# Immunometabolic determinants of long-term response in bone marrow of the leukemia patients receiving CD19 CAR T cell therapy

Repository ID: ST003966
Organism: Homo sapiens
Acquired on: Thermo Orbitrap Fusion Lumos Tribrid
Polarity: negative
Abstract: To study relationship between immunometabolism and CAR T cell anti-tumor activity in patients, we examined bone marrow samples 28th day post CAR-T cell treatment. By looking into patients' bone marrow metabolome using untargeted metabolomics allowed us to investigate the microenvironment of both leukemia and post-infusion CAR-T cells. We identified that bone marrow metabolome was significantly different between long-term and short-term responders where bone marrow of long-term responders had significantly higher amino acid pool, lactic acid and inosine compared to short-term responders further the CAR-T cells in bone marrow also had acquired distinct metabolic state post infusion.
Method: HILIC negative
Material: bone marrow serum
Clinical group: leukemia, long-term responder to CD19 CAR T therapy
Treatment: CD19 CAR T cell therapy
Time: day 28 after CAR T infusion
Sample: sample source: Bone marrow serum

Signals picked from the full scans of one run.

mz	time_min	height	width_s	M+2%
257.9472	0.04	3.9e5	3	-
132.8678	0.04	8.4e4	4	-
227.2017	0.05	1.2e6	3	-
146.9659	0.05	1.2e6	4	-
290.9688	0.05	4.8e5	5	-
101.0608	0.05	4.1e5	3	-
245.9837	0.05	3.7e5	47	-
351.2208	0.05	3.6e5	3	-
305.0820	0.05	3.3e5	2	-
157.1234	0.05	2.9e5	3	-
341.9661	0.05	2.9e5	15	-
72.9931	0.05	2.8e5	19	-
87.0451	0.05	2.3e5	3	-
121.0444	0.05	2.2e5	25	-
213.0557	0.05	1.5e5	2	-
88.0040	0.05	1.3e5	5	-
115.0764	0.05	1.0e5	5	-
244.9759	0.05	9.6e4	3	-
143.1077	0.05	9.5e4	4	-
271.9630	0.05	9.2e4	47	-
389.2910	0.05	9.0e4	6	-
185.1546	0.05	8.3e4	3	-
299.9578	0.05	7.9e4	6	-
281.2487	0.06	7.6e5	48	-
365.2674	0.06	7.2e5	5	-
269.2486	0.06	7.1e5	4	-
337.2362	0.06	5.7e5	4	-
263.9399	0.06	5.5e5	22	-
379.2522	0.06	4.3e5	4	-
241.2174	0.06	3.5e5	4	-
311.2956	0.06	3.0e5	6	-
256.9611	0.06	2.6e5	21	-
151.0401	0.06	2.5e5	48	-
279.2330	0.06	2.2e5	48	-
201.9061	0.06	2.2e5	47	-
143.9914	0.06	2.2e5	47	-
161.9136	0.06	2.0e5	11	-
199.1704	0.06	1.8e5	5	-
253.2174	0.06	1.8e5	23	-
356.1716	0.06	1.6e5	46	-
137.0244	0.06	1.6e5	47	-
297.2798	0.06	1.2e5	11	-
250.1448	0.06	1.2e5	48	-
213.1859	0.06	1.2e5	5	-
417.3226	0.06	1.1e5	15	-
287.9755	0.06	1.1e5	44	-
292.8915	0.06	1.1e5	17	-
197.9632	0.06	8.8e4	12	-
403.2887	0.06	8.0e4	4	-
221.0307	0.07	1.5e5	20	-
146.0247	0.07	1.1e5	47	-
178.2964	0.07	8.7e4	4	-
76.9700	0.08	1.5e5	47	-
232.9247	0.09	3.6e5	42	-
113.9942	0.09	2.0e5	7	-
269.0819	0.09	1.8e5	48	-
314.9280	0.09	9.3e4	21	-
122.0328	0.09	8.6e4	48	-
114.0196	0.10	1.0e5	48	-
95.0251	0.11	2.3e5	48	-
119.0169	0.16	1.4e6	48	-
179.0381	0.16	5.0e5	48	-
263.9498	0.16	3.8e5	45	-
196.9943	0.16	2.9e5	47	-
144.0455	0.16	2.2e5	48	-
113.9942	0.16	2.0e5	31	-
243.1795	0.16	1.5e5	48	-
182.0319	0.16	1.2e5	47	-
212.9108	0.16	7.8e4	47	-
172.9579	0.17	4.1e5	46	-
194.9058	0.17	2.0e5	45	-
116.9724	0.17	1.6e5	44	-
154.0986	0.17	1.3e5	48	-
129.0193	0.17	1.2e5	47	-
369.1274	0.17	9.2e4	45	-
155.0018	0.18	1.2e6	48	-
156.9909	0.18	1.1e5	47	-
120.0165	0.18	7.8e4	47	-
254.9611	0.19	1.1e5	45	-
121.0295	0.20	7.3e5	48	-
297.2435	0.20	3.3e5	48	-
119.9469	0.20	2.3e5	45	-
265.9468	0.20	1.4e5	45	-
92.9280	0.20	1.3e5	42	-
142.0202	0.20	1.3e5	48	-
194.9886	0.21	1.2e5	48	-
162.9824	0.21	1.2e5	46	-
173.0042	0.21	8.3e4	44	-
161.0455	0.24	1.1e5	46	-
131.0349	0.24	1.1e5	33	-
94.9250	0.24	8.8e4	39	-
328.1684	0.24	8.3e4	44	-
248.9602	0.24	8.1e4	47	-
93.0094	0.25	1.7e5	35	-
117.0193	0.25	1.1e5	48	-
351.1345	0.25	1.0e5	46	-
102.0097	0.26	2.3e5	25	-
157.0870	0.26	1.7e5	48	-
119.0349	0.27	2.9e5	55	-
115.0400	0.27	2.2e5	47	-
